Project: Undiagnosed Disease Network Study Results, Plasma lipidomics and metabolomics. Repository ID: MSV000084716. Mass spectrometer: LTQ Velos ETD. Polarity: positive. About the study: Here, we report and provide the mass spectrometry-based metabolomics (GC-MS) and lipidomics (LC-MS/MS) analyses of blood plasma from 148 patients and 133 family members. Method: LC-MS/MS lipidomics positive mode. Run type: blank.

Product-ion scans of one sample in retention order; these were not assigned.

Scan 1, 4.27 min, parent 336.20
318.2071[100]; 312.1611[33]; 259.0299[35]; 230.8978[38]; 230.1750[33]; 212.8513[40]; 164.1066[50]; 158.8717[35]; 150.1284[39]; 138.0902[44]
137.0969[41]; 123.0801[60]; 99.0436[45]; 97.0647[80]

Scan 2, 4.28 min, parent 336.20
336.2003[100]; 319.1894[20]; 318.1921[56]; 301.1882[6]; 300.2762[7]; 292.2628[3]; 278.1581[6]; 276.2316[5]; 273.2681[3]; 222.1937[6]
220.7724[3]; 123.1530[6]; 110.9881[4]; 99.0171[3]

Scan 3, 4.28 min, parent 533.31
533.3116[16]; 492.8829[27]; 474.8716[100]; 473.8741[6]; 433.8684[7]; 415.8590[20]; 347.9234[28]; 322.9144[15]; 317.9118[10]; 305.9096[7]
304.9047[9]; 300.9102[15]; 288.9095[31]; 133.0865[5]

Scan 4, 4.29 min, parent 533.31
524.7820[79]; 521.9509[19]; 516.3425[72]; 515.3198[100]; 514.4513[22]; 498.3233[31]; 497.3731[24]; 489.3431[18]; 475.0107[52]; 473.3931[81]
445.4033[28]; 415.6668[18]; 403.1843[46]; 375.1763[17]

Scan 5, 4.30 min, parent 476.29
459.2603[100]; 458.4360[17]; 457.3907[6]; 441.3154[20]; 440.6867[5]; 431.1068[5]; 425.2803[5]; 399.2248[10]; 346.2214[11]; 181.1888[5]
157.0360[8]; 123.0968[7]; 113.0292[9]; 111.1324[5]

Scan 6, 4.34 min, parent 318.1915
301.1254[100]; 300.2451[10]; 283.2146[9]; 243.0886[7]; 169.0643[8]; 157.0302[34]; 143.0414[5]; 125.0903[5]; 115.0196[7]; 113.1163[7]
109.0910[6]; 101.0516[9]; 99.0356[19]; 97.0118[14]

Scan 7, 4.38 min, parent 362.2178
345.2723[100]; 344.2898[31]; 343.2552[7]; 326.9513[23]; 302.3078[7]; 232.1539[6]; 214.9825[6]; 157.0662[19]; 115.0583[12]; 113.0347[18]
111.0685[8]; 101.1352[12]; 99.0303[25]; 97.0515[16]

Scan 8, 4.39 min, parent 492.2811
475.2422[100]; 474.3932[81]; 457.2395[50]; 456.2119[13]; 432.2753[34]; 415.3079[11]; 362.2476[47]; 215.1387[12]; 171.1992[11]; 157.1254[34]
123.1526[27]; 115.0642[12]; 113.0485[16]; 111.0983[17]

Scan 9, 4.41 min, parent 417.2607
401.2221[100]; 400.4110[36]; 383.2810[23]; 373.1949[11]; 358.2433[8]; 355.2669[7]; 341.2398[15]; 288.1115[8]; 169.1062[8]; 157.0498[10]
153.1612[6]; 123.1211[8]; 113.1473[10]; 99.0435[13]

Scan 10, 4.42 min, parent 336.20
318.2071[100]; 300.1910[36]; 251.9307[35]; 222.1496[45]; 164.1070[68]; 162.1285[55]; 137.0971[44]; 131.0701[62]; 124.0833[37]; 123.0805[56]
115.0754[51]; 101.0597[50]; 99.0443[44]; 97.0647[70]

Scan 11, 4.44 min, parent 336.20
319.1645[40]; 318.2478[100]; 301.1985[13]; 300.1036[13]; 276.1419[14]; 248.1711[8]; 222.1945[15]; 164.1401[7]; 131.0922[9]; 123.0105[11]
115.1316[9]; 113.0610[8]; 101.0628[14]; 99.0640[8]

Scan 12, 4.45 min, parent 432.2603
415.2928[100]; 414.4048[9]; 397.2603[12]; 381.2307[5]; 302.2525[6]; 171.2056[4]; 113.1369[6]; 111.1161[5]; 99.0983[5]

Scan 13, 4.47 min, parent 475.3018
459.2875[100]; 458.3625[20]; 457.2862[6]; 441.2914[21]; 416.2423[6]; 399.2738[7]; 346.3173[12]; 157.0756[7]; 123.0814[10]; 113.1015[9]
99.1142[4]

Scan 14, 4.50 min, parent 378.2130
361.1290[85]; 360.3059[81]; 343.0494[24]; 247.9977[48]; 191.1118[26]; 157.0295[55]; 155.1492[17]; 141.1418[43]; 115.0294[69]; 113.1073[57]
109.1096[18]; 99.0512[100]; 97.0306[50]; 95.0757[24]

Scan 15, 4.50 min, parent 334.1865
317.2083[100]; 316.2563[76]; 299.1337[18]; 271.1490[10]; 171.1650[22]; 169.1409[25]; 167.1624[17]; 157.1441[17]; 153.1677[10]; 149.1632[15]
123.1601[11]; 113.1241[40]; 111.1484[15]; 99.0733[20]

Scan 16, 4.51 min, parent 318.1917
301.1037[100]; 300.1667[10]; 283.1546[7]; 243.0262[8]; 169.0961[8]; 157.0381[36]; 137.0951[4]; 127.0624[6]; 115.0586[7]; 113.1212[7]
101.1028[7]; 99.0321[16]; 97.0804[12]

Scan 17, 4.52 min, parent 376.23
359.1659[100]; 358.2642[23]; 341.2072[30]; 340.2248[6]; 313.1671[7]; 301.1387[7]; 246.2253[6]; 157.0540[51]; 123.0169[7]; 115.1204[6]
113.0604[12]; 111.0634[8]; 99.0534[34]; 97.1120[11]

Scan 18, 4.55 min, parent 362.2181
345.2565[100]; 344.3927[34]; 327.2465[11]; 299.3326[5]; 232.2034[7]; 215.2005[10]; 211.0526[5]; 181.2122[5]; 157.1488[23]; 141.0865[5]
115.1387[7]; 113.0739[22]; 111.0976[10]; 97.1138[15]

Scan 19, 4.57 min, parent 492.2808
475.2733[84]; 474.3901[100]; 457.3707[30]; 432.3478[29]; 429.3226[10]; 425.4073[10]; 415.3061[11]; 362.3417[44]; 157.0344[19]; 141.1515[11]
123.1014[24]; 115.1301[17]; 113.0679[25]; 111.1378[14]

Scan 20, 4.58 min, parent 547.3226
538.6699[14]; 530.2957[72]; 529.4540[100]; 528.6129[25]; 512.3559[28]; 511.4571[20]; 501.4031[13]; 489.2283[18]; 487.1730[35]; 473.3254[14]
459.3654[14]; 449.1498[17]; 417.2237[52]; 255.2220[11]

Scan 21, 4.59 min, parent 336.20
318.2495[73]; 318.2091[96]; 317.8237[40]; 204.1388[71]; 197.0048[33]; 164.1067[63]; 137.0966[46]; 131.0701[65]; 125.0532[30]; 123.0809[61]
99.0439[62]; 97.0644[100]

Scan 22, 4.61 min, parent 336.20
336.1989[100]; 319.1641[25]; 318.1701[47]; 301.1956[7]; 290.2484[4]; 278.2605[5]; 276.1684[6]; 248.1861[4]; 164.1206[5]; 137.1170[5]
131.0924[5]; 123.0928[5]; 115.1377[6]; 101.0516[7]

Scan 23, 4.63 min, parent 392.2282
375.1419[100]; 374.2775[77]; 357.1740[31]; 329.2777[15]; 262.2442[13]; 157.0582[21]; 141.1519[11]; 125.1196[13]; 123.1403[11]; 115.0471[19]
113.1177[25]; 111.0397[10]; 99.0491[20]; 97.0832[25]

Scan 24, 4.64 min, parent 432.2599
415.2792[100]; 414.3647[10]; 397.2579[10]; 381.2682[5]; 302.2896[6]; 113.1111[5]; 111.1443[4]

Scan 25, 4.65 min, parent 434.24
417.2374[100]; 416.3187[42]; 415.3292[12]; 399.2175[32]; 374.2157[9]; 304.2795[11]; 157.1280[14]; 140.9948[11]; 123.0276[14]; 115.1121[9]
113.0627[13]; 111.0851[14]; 99.0492[18]; 97.0987[12]

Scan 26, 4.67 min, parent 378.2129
361.1857[85]; 360.2216[100]; 343.2706[16]; 248.1328[39]; 159.0437[16]; 157.0766[38]; 142.0563[22]; 141.0923[18]; 123.0951[45]; 115.0671[64]
113.1289[47]; 111.0504[30]; 100.9851[25]; 99.0700[63]

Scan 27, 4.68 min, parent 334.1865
317.1752[100]; 316.2949[51]; 299.2499[13]; 274.2840[12]; 171.1628[46]; 167.1349[23]; 157.0957[18]; 149.1197[16]; 141.1607[11]; 115.0704[26]
113.0581[23]; 109.1494[19]; 99.1038[17]; 97.0714[34]

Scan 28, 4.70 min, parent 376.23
359.1575[100]; 358.3642[28]; 341.1602[40]; 331.3208[6]; 298.9818[6]; 169.0578[7]; 157.0199[46]; 153.0842[6]; 123.0720[9]; 115.0710[8]
113.1061[9]; 111.0726[7]; 99.0173[33]; 97.0719[13]

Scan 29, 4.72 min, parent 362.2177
345.1836[100]; 344.3839[35]; 327.2370[9]; 302.1787[6]; 295.2907[6]; 287.2041[4]; 232.0410[13]; 157.1160[12]; 141.1089[5]; 115.0436[12]
113.0458[17]; 101.1196[13]; 99.0539[20]; 97.0896[19]

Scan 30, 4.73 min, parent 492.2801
492.2773[100]; 475.2036[76]; 474.3459[80]; 473.3582[17]; 457.1926[29]; 434.2720[11]; 432.1805[38]; 429.4151[12]; 362.2515[58]; 157.0647[17]
141.1375[11]; 123.1609[19]; 115.0896[10]; 113.0939[14]

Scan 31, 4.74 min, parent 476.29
459.2739[100]; 458.4641[18]; 457.4644[7]; 441.3240[24]; 416.2576[5]; 401.2632[5]; 399.1861[10]; 346.2738[10]; 215.1647[5]; 157.0281[9]
123.0578[11]; 113.0467[9]; 111.0860[4]; 99.1070[5]

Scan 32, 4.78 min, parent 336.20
319.2500[42]; 318.2046[100]; 300.1489[16]; 294.2149[11]; 290.2650[11]; 278.1895[14]; 276.1409[11]; 269.3195[8]; 222.2089[15]; 164.0271[7]
123.1650[11]; 115.1518[6]; 101.0638[9]; 97.0394[12]

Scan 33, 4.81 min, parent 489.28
480.8001[54]; 472.3799[75]; 471.3411[100]; 454.2732[16]; 453.4009[14]; 445.3908[12]; 431.3595[11]; 429.2460[23]; 425.1323[8]; 401.3414[17]
361.3791[8]; 359.3430[16]; 357.2198[8]; 211.0736[9]

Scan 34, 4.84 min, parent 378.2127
361.2296[96]; 360.3546[100]; 248.1219[76]; 231.1962[22]; 157.0457[50]; 141.0984[54]; 137.1559[25]; 123.1195[35]; 115.0167[57]; 113.0440[62]
110.9891[38]; 101.1391[37]; 99.0387[88]; 95.0650[27]

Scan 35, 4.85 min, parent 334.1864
317.1821[100]; 316.1824[52]; 299.1965[16]; 171.1570[29]; 167.0754[16]; 157.0844[13]; 149.0864[12]; 123.0698[16]; 115.1129[26]; 113.1347[23]
111.0850[13]; 109.0891[14]; 101.0090[45]; 99.1049[16]

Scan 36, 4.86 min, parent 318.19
318.1859[17]; 301.1375[100]; 300.2804[9]; 283.1777[9]; 243.1638[9]; 169.1400[11]; 157.0693[36]; 127.1323[5]; 123.0778[4]; 115.1185[8]
113.0735[8]; 109.0661[7]; 101.1123[6]; 99.0857[22]

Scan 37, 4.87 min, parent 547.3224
530.3199[72]; 529.4614[100]; 528.7838[26]; 512.3149[33]; 511.2058[20]; 503.3943[12]; 489.2669[23]; 487.1358[35]; 471.3159[13]; 470.2278[8]
459.2611[17]; 418.9352[9]; 417.2257[41]; 373.0602[14]

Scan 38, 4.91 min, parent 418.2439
402.1773[40]; 401.2707[100]; 384.3167[11]; 383.1803[12]; 377.1268[6]; 375.3304[11]; 373.2906[12]; 361.3333[6]; 359.1006[16]; 345.2284[5]
331.1994[8]; 319.2414[6]; 291.2807[6]; 265.1776[7]

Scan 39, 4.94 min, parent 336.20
318.2436[55]; 318.2097[100]; 313.7958[37]; 241.0527[35]; 218.9194[32]; 217.8875[29]; 199.0856[31]; 147.0990[31]; 138.0923[42]; 101.0598[46]
97.0647[37]; 95.0857[47]; 91.9674[30]; 90.0279[29]

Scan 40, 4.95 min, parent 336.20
319.1305[47]; 318.1707[100]; 301.1463[8]; 300.2302[9]; 276.1860[13]; 248.2272[13]; 222.2418[9]; 164.1980[10]; 123.1542[8]; 111.0985[7]
101.1404[10]; 99.0428[8]; 97.0707[9]; 95.1315[7]

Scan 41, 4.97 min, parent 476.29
476.2903[25]; 459.2854[100]; 458.3190[18]; 457.3320[5]; 441.2837[14]; 416.2506[4]; 399.2433[6]; 346.2379[13]; 215.0350[4]; 157.0493[7]
123.0689[12]; 113.1044[10]; 111.1045[5]; 99.1011[4]

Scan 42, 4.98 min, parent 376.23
359.1758[100]; 358.4401[30]; 341.2203[32]; 316.3247[6]; 299.1866[6]; 169.1948[9]; 157.1131[56]; 124.9879[6]; 115.1367[6]; 113.1147[10]
111.1403[5]; 109.1348[6]; 99.0908[33]; 97.0792[13]

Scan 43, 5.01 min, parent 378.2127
361.3180[100]; 360.4310[71]; 318.2761[26]; 248.1202[41]; 197.1227[15]; 159.1879[15]; 157.1055[48]; 141.1526[40]; 123.1418[53]; 113.0680[46]
111.1492[34]; 101.0901[37]; 99.0332[89]; 95.0472[24]

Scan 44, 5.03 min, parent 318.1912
301.1423[100]; 299.9796[10]; 283.2200[7]; 243.0601[8]; 169.0900[8]; 157.0843[39]; 141.1625[5]; 127.1097[6]; 115.0269[7]; 113.1402[7]
109.0844[5]; 101.0503[5]; 99.0667[19]; 97.0740[12]

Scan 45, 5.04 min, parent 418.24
401.8308[4]; 401.2066[100]; 400.4577[27]; 399.3885[6]; 383.2835[17]; 373.2684[7]; 358.1996[5]; 341.2128[8]; 157.0313[9]; 123.1078[7]
113.0759[4]; 111.1236[5]; 99.0270[10]; 97.0363[6]

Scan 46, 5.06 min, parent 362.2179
345.1511[100]; 344.2622[32]; 317.1179[11]; 271.1995[7]; 231.9961[13]; 215.2021[5]; 181.1539[6]; 157.0107[14]; 123.0901[11]; 115.1414[13]
113.0443[16]; 101.1351[13]; 99.0982[25]; 95.1254[5]

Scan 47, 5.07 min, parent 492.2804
484.0319[13]; 475.2728[96]; 474.4283[100]; 457.2725[36]; 432.2979[38]; 429.2597[12]; 425.3220[14]; 362.2996[65]; 171.0418[13]; 157.0856[28]
131.0535[12]; 123.0910[22]; 113.1457[22]; 111.0941[19]

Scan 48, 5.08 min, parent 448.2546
431.2440[100]; 430.4299[38]; 413.2092[38]; 403.3087[13]; 318.2035[32]; 204.1106[13]; 169.0951[25]; 157.0160[20]; 123.1090[14]; 115.0270[14]
113.1320[16]; 109.1062[14]; 99.1336[16]; 97.0624[15]

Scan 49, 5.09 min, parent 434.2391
417.2722[100]; 416.3906[35]; 415.3360[16]; 399.2081[28]; 398.1204[9]; 374.3877[11]; 304.3051[10]; 169.1642[8]; 157.1311[16]; 123.0853[10]
113.1249[12]; 111.0920[11]; 99.0744[17]; 97.1284[11]

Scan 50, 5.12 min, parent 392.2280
375.2206[100]; 374.3459[74]; 357.2657[41]; 346.3566[13]; 341.2845[14]; 332.2134[17]; 329.2231[16]; 169.1829[15]; 157.0504[26]; 141.1179[13]
123.1285[17]; 115.1256[20]; 113.0780[33]; 99.0443[35]

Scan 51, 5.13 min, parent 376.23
359.2111[100]; 358.4280[43]; 341.2265[34]; 340.3112[5]; 316.3117[7]; 299.1261[6]; 169.1117[8]; 157.0334[51]; 141.1275[6]; 123.1643[11]
113.0327[12]; 111.1295[7]; 99.0087[32]; 97.0979[11]

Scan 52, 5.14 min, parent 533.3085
524.7730[55]; 516.2970[50]; 515.3118[100]; 498.3062[12]; 497.3141[15]; 489.2641[11]; 487.4731[9]; 475.3095[26]; 473.8745[13]; 473.2001[32]
471.4482[9]; 445.4104[18]; 403.1842[22]; 329.1736[9]

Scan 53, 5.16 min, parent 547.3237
538.7322[11]; 530.4164[60]; 529.4330[100]; 528.7428[15]; 512.3134[24]; 511.3271[8]; 503.3571[9]; 489.2606[16]; 487.4086[27]; 459.3418[10]
443.1144[8]; 417.3167[35]; 375.2090[8]; 361.3215[7]

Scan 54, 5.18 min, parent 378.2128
361.2554[83]; 360.2344[71]; 343.2913[14]; 315.2310[14]; 248.1583[35]; 157.0967[47]; 141.1211[44]; 123.1184[30]; 115.0734[55]; 113.1209[37]
111.0895[25]; 101.1107[31]; 99.0523[100]; 97.1290[44]

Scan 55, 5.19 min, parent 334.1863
317.2314[100]; 316.2446[73]; 299.1938[17]; 274.2055[11]; 171.1054[22]; 169.0679[23]; 157.1324[12]; 149.0749[16]; 115.1027[25]; 113.1254[20]
109.1476[13]; 101.0602[22]; 99.0921[23]; 97.1336[27]

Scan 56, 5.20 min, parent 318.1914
301.1677[100]; 283.1718[9]; 243.2549[7]; 169.1928[12]; 157.0535[35]; 155.2048[5]; 141.1402[7]; 123.1568[5]; 115.1557[8]; 113.0736[10]
111.0182[5]; 109.1042[7]; 101.0927[8]; 99.0659[20]

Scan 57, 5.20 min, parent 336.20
318.2420[73]; 318.2050[100]; 300.1930[38]; 248.1987[38]; 222.1499[90]; 161.1189[40]; 138.0919[65]; 131.0701[43]; 123.0792[47]; 115.0768[40]
111.0810[37]; 109.1009[50]; 101.0594[64]; 97.0643[59]

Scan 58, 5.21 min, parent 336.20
319.2565[46]; 318.2426[100]; 308.2743[5]; 300.2480[12]; 290.3207[7]; 285.2203[7]; 278.1755[7]; 276.2900[13]; 275.2315[5]; 248.1819[11]
222.2607[7]; 218.1555[5]; 180.1007[6]; 115.0616[11]

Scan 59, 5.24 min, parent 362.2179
345.1543[100]; 344.2510[22]; 343.4099[4]; 327.1655[11]; 302.2744[8]; 299.1631[4]; 181.1106[5]; 157.1475[10]; 123.0269[10]; 115.0882[7]
113.0229[14]; 101.1381[6]; 99.0403[17]; 97.0443[18]

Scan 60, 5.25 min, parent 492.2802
475.3159[76]; 474.3888[100]; 473.3961[16]; 457.2328[38]; 432.3302[27]; 362.1543[63]; 248.1016[12]; 157.1600[24]; 141.1428[13]; 131.1445[12]
123.0132[20]; 115.0434[13]; 112.9802[23]; 111.1264[13]

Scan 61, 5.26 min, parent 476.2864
459.3273[100]; 458.3197[17]; 457.3694[7]; 441.2213[21]; 425.2253[5]; 420.2144[7]; 399.1853[7]; 346.2691[14]; 232.1582[5]; 157.0692[6]
137.0702[6]; 123.0349[11]; 113.0624[10]; 99.1177[5]

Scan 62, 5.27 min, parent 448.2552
431.2529[100]; 430.4021[37]; 413.2563[22]; 403.3623[14]; 371.1749[12]; 318.2321[31]; 169.1566[23]; 157.0899[18]; 141.1723[11]; 115.0661[18]
113.0833[13]; 109.0828[11]; 99.1289[17]; 97.0893[12]

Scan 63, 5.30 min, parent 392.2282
375.1920[100]; 374.3016[77]; 373.3481[12]; 357.1464[27]; 332.0401[12]; 329.2435[8]; 157.0906[23]; 125.1301[8]; 123.0999[17]; 115.0848[11]
113.0329[24]; 111.0856[9]; 99.0876[22]; 97.0353[16]

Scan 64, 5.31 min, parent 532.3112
524.8379[55]; 516.3895[48]; 515.4101[100]; 498.3946[18]; 497.1472[12]; 489.4080[13]; 487.4017[10]; 475.2312[23]; 473.2118[34]; 471.5000[9]
459.3208[10]; 457.3034[7]; 445.3551[14]; 403.2771[22]

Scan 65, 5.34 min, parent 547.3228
538.4420[13]; 530.3260[92]; 529.4086[100]; 528.7413[25]; 512.3126[31]; 511.4438[16]; 503.1970[11]; 501.4191[10]; 489.3659[16]; 487.4250[26]
485.4282[11]; 470.4510[8]; 459.2870[10]; 417.2745[33]

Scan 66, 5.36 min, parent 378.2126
361.2678[84]; 360.3945[100]; 318.2366[20]; 248.1270[35]; 231.1911[21]; 157.1470[47]; 141.1275[24]; 123.1651[23]; 115.1158[38]; 113.0015[49]
111.1435[24]; 101.0902[31]; 99.0451[67]; 97.0995[50]

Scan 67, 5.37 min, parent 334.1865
317.1789[100]; 316.2649[52]; 299.1743[41]; 171.1486[28]; 169.1698[30]; 167.1106[21]; 157.0151[26]; 153.0824[16]; 149.0572[27]; 115.0809[24]
111.1330[13]; 101.1372[34]; 99.1234[27]; 97.0797[38]

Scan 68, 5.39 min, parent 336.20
319.2438[46]; 318.1888[100]; 301.2345[9]; 300.2875[18]; 278.2196[7]; 277.1770[8]; 276.2287[10]; 272.2791[8]; 248.2720[11]; 222.1343[9]
218.2344[6]; 137.0641[9]; 123.0988[18]; 99.1277[7]

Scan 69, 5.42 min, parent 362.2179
362.2195[63]; 345.1791[100]; 344.1479[18]; 327.2685[10]; 302.2826[8]; 232.1396[7]; 181.1613[6]; 157.0445[16]; 123.0360[10]; 115.0644[7]
113.1452[13]; 111.1201[13]; 99.1026[21]; 97.0592[15]

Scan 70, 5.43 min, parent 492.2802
475.2355[97]; 474.4213[100]; 473.4567[34]; 457.3372[29]; 432.2716[29]; 425.3350[16]; 415.3232[13]; 404.3390[14]; 362.2502[62]; 248.2040[13]
157.0369[22]; 137.1495[15]; 123.1557[28]; 113.1427[22]

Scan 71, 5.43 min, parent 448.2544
431.1869[100]; 430.3276[32]; 413.1943[26]; 397.3345[10]; 385.0667[12]; 318.2046[44]; 204.2253[9]; 169.1034[25]; 157.0635[20]; 141.0778[13]
123.1130[16]; 115.1066[13]; 113.1219[15]; 99.1215[18]

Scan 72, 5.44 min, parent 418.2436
402.1833[44]; 401.3066[100]; 384.2673[11]; 383.2787[16]; 373.3128[14]; 363.2530[21]; 361.2782[9]; 359.2772[21]; 342.2490[7]; 331.3601[13]
317.1992[5]; 305.2443[8]; 275.1885[8]; 221.2007[5]

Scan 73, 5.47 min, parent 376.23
359.2155[100]; 358.3563[25]; 341.1790[35]; 313.2627[6]; 299.1134[7]; 171.1393[7]; 169.1375[13]; 157.0481[52]; 141.1614[6]; 123.1108[10]
115.0414[10]; 113.0544[13]; 111.1409[6]; 99.0511[35]

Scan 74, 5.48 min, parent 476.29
459.2918[100]; 458.5287[29]; 441.2180[18]; 425.2701[6]; 420.3300[16]; 416.3355[5]; 401.2357[5]; 399.1340[12]; 346.2126[16]; 157.0464[7]
123.1494[8]; 113.0623[10]; 111.1337[5]; 99.0852[6]

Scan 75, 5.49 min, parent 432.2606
415.2227[100]; 414.3298[13]; 397.3018[11]; 302.1976[5]; 171.0691[5]; 112.9724[7]; 111.1140[5]

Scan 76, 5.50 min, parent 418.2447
401.2151[100]; 400.4055[18]; 383.2563[25]; 382.3318[6]; 373.2865[8]; 358.2801[10]; 355.1559[7]; 341.2157[15]; 288.2672[5]; 157.0584[8]
123.1337[7]; 113.0694[8]; 99.0547[13]; 97.0154[7]

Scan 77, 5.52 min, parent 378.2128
361.1726[100]; 360.1101[96]; 343.2622[22]; 318.2399[15]; 290.1430[17]; 248.1706[46]; 157.1374[81]; 155.1475[17]; 141.0692[41]; 123.0773[30]
115.0489[57]; 113.0497[54]; 99.1212[65]; 97.0927[62]

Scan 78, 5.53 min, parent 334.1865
317.2639[100]; 316.3902[61]; 299.2173[10]; 215.2089[10]; 171.2153[15]; 169.1291[31]; 167.0988[11]; 157.1090[16]; 149.0517[14]; 141.1344[8]
113.1532[16]; 109.1242[11]; 99.1232[9]; 97.0922[31]

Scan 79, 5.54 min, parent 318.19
301.1998[100]; 283.1957[11]; 243.0981[7]; 169.1869[14]; 157.0736[33]; 155.1386[4]; 127.1587[7]; 125.1266[6]; 123.1128[6]; 115.1555[7]
113.0862[8]; 109.1107[8]; 101.1338[7]; 99.0883[24]

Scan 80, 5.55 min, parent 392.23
375.1826[100]; 374.2686[92]; 357.2591[38]; 356.3676[14]; 341.1840[11]; 329.1912[13]; 262.2280[10]; 169.1280[10]; 157.0927[26]; 127.0157[12]
115.0057[16]; 113.0208[31]; 111.1057[15]; 99.0447[29]

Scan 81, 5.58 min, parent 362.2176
345.1649[100]; 344.3671[19]; 327.2408[6]; 317.1045[8]; 287.3130[4]; 232.2604[5]; 157.0359[16]; 123.1321[7]; 115.0851[6]; 113.0380[20]
111.1272[8]; 101.0804[5]; 99.0693[19]; 97.0452[16]

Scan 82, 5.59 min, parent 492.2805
475.2116[91]; 474.3283[100]; 473.3701[31]; 457.2244[37]; 456.2936[14]; 447.3354[14]; 432.2947[48]; 362.1878[67]; 248.2323[14]; 157.0437[26]
123.0605[26]; 113.0255[25]; 111.1229[21]; 99.0032[12]

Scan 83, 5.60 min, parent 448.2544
431.2266[100]; 430.3464[35]; 413.2329[36]; 403.2782[12]; 318.2065[35]; 204.2533[12]; 169.1271[30]; 157.1264[15]; 141.0978[14]; 123.1026[12]
115.0316[19]; 113.0338[13]; 99.0940[18]; 97.0678[15]

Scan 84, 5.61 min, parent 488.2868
480.8194[40]; 477.9338[7]; 472.2865[43]; 471.3012[100]; 454.3598[9]; 453.3125[8]; 445.4480[8]; 443.4482[6]; 431.4389[7]; 429.2125[12]
401.3788[13]; 359.2216[9]; 343.2061[6]; 299.1286[6]

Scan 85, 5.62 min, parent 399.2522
381.3158[5]; 299.1622[21]; 267.1208[5]; 243.0993[5]; 199.0732[100]; 181.0836[4]; 143.0105[19]; 124.9996[4]; 123.0418[5]; 101.0960[15]
98.9840[8]

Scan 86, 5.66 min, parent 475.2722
459.2664[100]; 458.3661[23]; 457.2603[10]; 441.2327[21]; 425.3188[7]; 420.1981[24]; 419.2661[7]; 416.3154[5]; 401.2617[7]; 399.1812[10]
346.2204[12]; 157.0484[9]; 123.0339[12]; 113.0461[10]

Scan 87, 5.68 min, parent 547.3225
530.3915[80]; 529.4072[100]; 528.6942[28]; 512.4282[20]; 511.2258[14]; 503.3607[8]; 501.3776[11]; 489.2442[19]; 487.3102[23]; 485.3365[9]
473.1932[8]; 459.2966[13]; 433.2840[10]; 417.2672[17]

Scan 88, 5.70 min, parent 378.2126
361.1982[100]; 360.1828[68]; 343.2660[16]; 287.2049[14]; 248.2560[46]; 171.0435[19]; 157.1176[42]; 141.1179[23]; 123.1342[15]; 115.0336[57]
113.1305[34]; 101.0912[22]; 99.0905[45]; 97.0953[28]

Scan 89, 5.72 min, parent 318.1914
301.1294[100]; 283.0544[10]; 243.1667[7]; 183.1184[5]; 169.1272[10]; 165.1431[5]; 157.0465[36]; 125.0612[6]; 115.1254[7]; 113.0630[9]
109.0979[8]; 101.1156[6]; 99.0657[22]; 97.0571[10]

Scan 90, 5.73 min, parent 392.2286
392.2256[100]; 375.1637[79]; 374.2624[73]; 373.2263[10]; 357.1630[32]; 332.1237[11]; 329.1821[10]; 157.0464[25]; 123.0645[12]; 115.0846[9]
113.0612[21]; 101.1061[9]; 99.0117[19]; 97.1354[17]

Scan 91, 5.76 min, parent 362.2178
345.1747[100]; 344.3319[36]; 327.1075[9]; 295.3213[8]; 215.1765[9]; 179.2311[6]; 157.1033[16]; 123.1033[17]; 115.1191[8]; 113.1371[26]
111.0910[9]; 109.1197[7]; 101.0833[15]; 99.0485[25]
